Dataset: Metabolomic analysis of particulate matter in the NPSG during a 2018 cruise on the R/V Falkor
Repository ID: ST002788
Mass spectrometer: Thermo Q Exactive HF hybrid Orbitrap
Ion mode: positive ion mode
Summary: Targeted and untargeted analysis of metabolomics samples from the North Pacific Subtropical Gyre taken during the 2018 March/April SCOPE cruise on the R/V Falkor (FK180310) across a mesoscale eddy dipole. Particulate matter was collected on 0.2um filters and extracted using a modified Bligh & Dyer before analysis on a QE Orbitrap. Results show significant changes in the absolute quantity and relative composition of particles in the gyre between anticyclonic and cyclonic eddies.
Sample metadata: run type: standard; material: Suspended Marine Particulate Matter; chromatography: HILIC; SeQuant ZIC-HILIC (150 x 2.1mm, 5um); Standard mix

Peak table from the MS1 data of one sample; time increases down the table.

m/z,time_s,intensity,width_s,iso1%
225.148,1207,2.7e4,18,-
318.902,1207,2.5e4,12,-
98.991,1208,8.9e4,54,-
226.936,1208,8.8e4,32,-
196.973,1208,5.8e4,106,-
246.932,1208,5.4e4,45,-
123.112,1208,4.2e4,10,-
202.922,1208,3.9e4,18,-
216.969,1208,2.9e4,59,-
269.138,1208,2.9e4,15,-
336.326,1208,2.5e4,11,-
368.897,1208,6.6e4,48,-
328.904,1208,4.9e4,68,-
288.924,1208,4.4e4,53,-
350.899,1208,4.2e4,23,-
271.154,1208,3.2e4,77,-
370.895,1208,3.2e4,24,-
165.128,1208,2.6e4,18,-
143.067,1208,2.5e4,22,-
227.201,1209,3.1e4,12,-
85.051,1209,2.4e4,14,-
267.977,1210,6.9e4,148,-
224.988,1210,3.5e4,113,-
180.960,1210,3.4e4,63,-
122.969,1211,5.6e4,24,-
304.922,1211,4.7e4,37,-
221.987,1211,4.7e4,64,-
292.908,1211,4.6e4,41,-
167.143,1211,3.3e4,71,-
289.958,1211,3.1e4,50,-
173.117,1211,3.0e4,28,-
185.154,1211,3.0e4,9,-
123.092,1211,2.9e4,8,-
261.946,1211,2.4e4,9,-
228.123,1211,2.2e4,6,-
188.942,1212,4.5e4,62,-
245.969,1212,4.4e4,66,-
260.912,1212,3.9e4,48,-
178.123,1212,3.1e4,46,-
364.233,1212,2.6e4,7,-
140.067,1212,2.4e4,27,-
149.133,1212,2.4e4,14,-
523.895,1213,2.8e4,6,-
177.091,1213,2.5e4,12,-
222.149,1213,2.5e4,9,-
73.065,1214,2.4e4,8,-
136.112,1217,3.0e4,49,-
123.092,1219,2.4e4,6,-
107.049,1219,2.3e4,12,-
264.144,1219,3.4e4,60,-
179.964,1219,3.1e4,25,-
318.902,1219,2.8e4,9,-
350.217,1219,2.6e4,9,-
83.050,1220,3.0e4,32,-
151.148,1220,2.3e4,7,-
102.055,1220,2.1e4,6,-
64.016,1221,9.3e4,97,-
123.112,1221,4.3e4,14,-
123.394,1221,3.0e4,12,-
122.689,1221,2.8e4,13,-
304.960,1222,3.8e4,69,-
223.133,1222,3.3e4,59,-
124.025,1222,2.9e4,29,-
414.981,1222,2.8e4,15,-
172.097,1222,2.7e4,16,-
180.998,1222,2.1e4,10,-
122.970,1223,6.3e4,24,-
241.155,1223,3.0e4,27,-
376.233,1225,3.0e4,15,-
328.978,1225,2.8e4,11,-
233.981,1225,2.4e4,11,-
276.181,1226,2.6e4,6,-
336.326,1226,2.1e4,5,-
166.098,1227,3.9e4,5,-
106.038,1227,2.9e4,20,-
212.128,1227,2.7e4,18,-
89.080,1227,2.6e4,10,-
278.212,1227,2.5e4,16,-
91.030,1228,3.8e4,29,-
122.547,1228,3.8e4,13,-
207.073,1228,2.9e4,7,-
146.081,1228,2.8e4,18,-
228.123,1228,2.2e4,6,-
165.064,1229,5.2e4,20,-
210.058,1229,2.6e4,12,-
227.262,1229,2.4e4,11,-
149.132,1230,2.6e4,8,-
121.065,1230,2.9e4,16,-
224.950,1230,2.6e4,7,-
202.108,1230,2.3e4,13,-
98.069,1230,2.3e4,8,-
160.097,1231,3.8e4,122,-
267.159,1231,3.3e4,38,-
144.031,1231,2.9e4,7,-
83.086,1231,2.5e4,11,-
289.984,1232,3.1e4,6,-
112.084,1232,2.4e4,7,-
157.122,1234,3.3e4,62,-
274.274,1234,3.2e4,44,-
187.144,1234,2.9e4,16,-
223.021,1234,2.9e4,26,-
141.139,1234,2.9e4,10,-
129.066,1234,2.5e4,12,-
128.082,1234,2.4e4,11,-
99.092,1235,3.3e4,78,-
172.153,1235,3.1e4,56,-
173.117,1235,3.0e4,15,-
166.098,1236,3.3e4,37,-
73.065,1236,3.2e4,20,-
178.986,1236,2.9e4,12,-
122.689,1236,2.8e4,6,-
241.155,1236,2.8e4,16,-
255.159,1237,4.1e4,115,-
117.102,1237,3.3e4,42,-
219.047,1237,3.2e4,28,-
276.181,1237,2.8e4,41,-
180.998,1237,2.7e4,7,-
392.228,1237,2.6e4,15,-
147.117,1237,2.4e4,14,-
92.071,1238,3.2e4,64,-
117.989,1238,2.7e4,8,-
179.143,1238,2.7e4,16,-
201.021,1238,2.6e4,12,-
235.169,1238,2.5e4,8,-
186.185,1238,2.2e4,7,-
122.970,1239,4.2e4,7,-
284.295,1239,3.5e4,13,-
223.133,1239,3.3e4,55,-
257.138,1239,3.3e4,69,-
218.003,1239,3.1e4,30,-
161.013,1239,2.8e4,4,-
167.071,1239,2.7e4,10,-
227.200,1239,2.6e4,14,-
137.060,1240,2.9e4,52,-
149.133,1240,2.4e4,7,-
222.149,1241,2.6e4,14,-
163.112,1242,2.8e4,10,-
308.990,1242,2.7e4,23,-
108.081,1242,2.6e4,28,-
397.972,1242,2.3e4,17,-
123.112,1243,4.3e4,13,-
149.082,1243,2.9e4,9,-
301.165,1243,2.6e4,36,-
123.117,1244,7.7e4,40,-
123.964,1244,7.4e4,86,-
212.938,1244,5.2e4,63,-
143.070,1244,3.9e4,149,-
362.217,1244,3.6e4,49,-
136.996,1244,3.6e4,15,-
288.180,1244,3.3e4,50,-
289.984,1244,3.3e4,9,-
283.154,1244,3.1e4,21,-
118.986,1244,3.1e4,12,-
122.689,1244,3.0e4,14,-
123.394,1244,2.9e4,26,-
246.134,1244,2.6e4,13,-
269.138,1245,3.2e4,17,-
139.087,1245,2.9e4,13,-
136.000,1245,2.5e4,15,-
305.957,1245,2.4e4,23,-
220.990,1247,3.0e4,48,-
199.169,1248,4.4e4,283,-
290.269,1248,3.4e4,46,-
165.114,1248,2.7e4,5,-
71.030,1249,4.0e4,31,-
180.102,1249,3.4e4,23,-
90.055,1249,2.8e4,17,-
114.066,1249,2.7e4,16,-
211.169,1249,2.6e4,11,-
152.107,1249,2.1e4,14,-
144.102,1249,2.1e4,6,-
99.041,1250,4.9e4,410,-
85.051,1250,2.0e4,5,-
124.025,1251,3.2e4,52,-
187.126,1251,3.1e4,8,-
105.066,1251,2.8e4,36,-
128.082,1251,2.4e4,11,-
172.097,1252,2.7e4,14,-
364.233,1252,2.4e4,17,-
60.056,1253,4.1e4,121,-
145.028,1253,3.6e4,75,-
122.060,1253,3.2e4,10,-
151.148,1253,3.0e4,44,-
201.021,1253,2.8e4,10,-
140.107,1253,2.2e4,7,-
149.133,1253,2.0e4,4,-
167.050,1254,3.3e4,22,-
122.969,1255,5.3e4,17,-
173.117,1255,2.9e4,17,-
73.065,1255,2.8e4,14,-
269.138,1255,2.4e4,5,-
181.994,1256,2.7e4,19,-
165.012,1256,2.5e4,7,-
143.067,1256,2.4e4,12,-
143.154,1256,2.4e4,9,-
295.978,1256,2.2e4,8,-
102.029,1257,3.6e4,67,-
132.066,1257,3.4e4,34,-
105.034,1260,3.5e4,47,-
108.045,1260,2.9e4,15,-
129.066,1260,2.8e4,21,-
168.102,1260,2.7e4,27,-
222.024,1260,2.6e4,6,-
144.138,1260,2.6e4,16,-
98.072,1261,9.6e4,258,-
234.185,1261,5.4e4,12,-
112.062,1261,4.0e4,18,-
96.056,1261,3.3e4,10,-
120.056,1261,3.0e4,5,-
178.986,1262,3.3e4,27,-
392.228,1262,3.1e4,33,-
149.133,1262,2.9e4,17,-
126.091,1262,2.7e4,6,-
84.081,1262,2.5e4,8,-
137.060,1263,2.5e4,31,-
123.117,1264,7.7e4,22,-
139.988,1264,3.5e4,61,-
165.127,1264,2.7e4,43,-
233.981,1264,2.7e4,27,-
186.185,1264,2.7e4,35,-
304.960,1264,2.7e4,18,-
140.067,1264,2.4e4,10,-
185.154,1264,4.0e4,72,-
180.998,1264,2.8e4,5,-
308.990,1265,3.0e4,39,-
283.154,1265,2.5e4,17,-
193.002,1265,2.4e4,5,-
253.180,1265,2.4e4,12,-
161.013,1265,2.2e4,19,-
136.112,1266,3.5e4,48,-
187.144,1266,3.5e4,22,-
137.056,1266,3.4e4,63,-
211.169,1266,3.1e4,12,-
85.051,1266,2.9e4,25,-
139.087,1266,2.8e4,16,-
142.035,1267,6.6e4,90,-
122.970,1267,4.3e4,15,-
264.144,1267,3.1e4,8,-
141.139,1267,2.7e4,17,-
223.021,1267,2.6e4,13,-
180.960,1267,2.5e4,46,-
217.089,1267,2.5e4,15,-
142.048,1268,4.7e4,171,-
179.143,1268,3.4e4,4,-
106.038,1268,2.9e4,6,-
217.006,1268,2.9e4,39,-
91.030,1268,2.6e4,16,-
271.154,1268,2.4e4,7,-
95.546,1270,4.4e4,58,-
177.091,1270,2.3e4,15,-
284.295,1270,2.1e4,12,-
172.153,1271,3.5e4,25,-
232.984,1271,3.2e4,18,-
122.689,1271,3.2e4,28,-
123.394,1271,2.8e4,18,-
274.274,1271,2.4e4,9,-
241.155,1272,3.2e4,14,-
83.050,1272,3.1e4,17,-
178.123,1273,2.9e4,28,-
243.207,1273,2.5e4,9,-
112.084,1273,2.4e4,9,-
301.164,1273,2.1e4,7,-
118.986,1275,3.5e4,14,-
278.211,1275,2.5e4,8,-
376.233,1275,2.4e4,11,-
120.033,1276,8.5e4,266,-
167.143,1276,3.0e4,32,-
140.107,1276,2.5e4,11,-
151.148,1276,2.4e4,5,-
219.047,1276,2.4e4,8,-
525.894,1276,2.0e4,7,-
83.018,1277,8.1e4,114,-
178.023,1277,2.5e4,6,-
142.086,1278,3.9e4,137,-
139.988,1278,3.0e4,13,-
180.998,1278,2.5e4,15,-
143.067,1278,2.4e4,6,-
119.126,1279,4.2e4,157,-
141.139,1280,4.1e4,10,-
414.981,1280,3.9e4,49,-
227.261,1280,2.7e4,36,-
223.021,1280,2.7e4,14,-
108.057,1280,2.1e4,19,-
123.111,1282,4.2e4,5,-
328.978,1282,2.6e4,17,-
122.969,1284,5.1e4,14,-
177.127,1286,2.7e4,7,-
271.154,1286,2.7e4,11,-
90.055,1286,2.4e4,16,-
91.030,1286,2.4e4,9,-
240.986,1287,4.0e4,142,-
501.914,1287,3.6e4,52,-
218.003,1287,3.2e4,35,-
173.117,1287,2.9e4,9,-
290.269,1287,2.9e4,24,-
289.958,1287,2.7e4,11,-
274.274,1287,2.2e4,5,-
242.020,1287,3.6e4,79,-
303.926,1287,3.0e4,16,-
267.159,1287,3.0e4,5,-
166.086,1287,2.6e4,5,-
301.165,1287,2.5e4,5,-
198.149,1287,2.5e4,17,-
146.081,1287,2.5e4,9,-
147.117,1287,2.4e4,10,-
187.945,1287,2.3e4,8,-
225.148,1287,2.1e4,6,-
324.202,1288,2.7e4,24,-
122.970,1289,3.9e4,11,-
140.017,1289,3.1e4,21,-
211.169,1289,2.2e4,5,-
198.135,1292,8.0e4,4,-
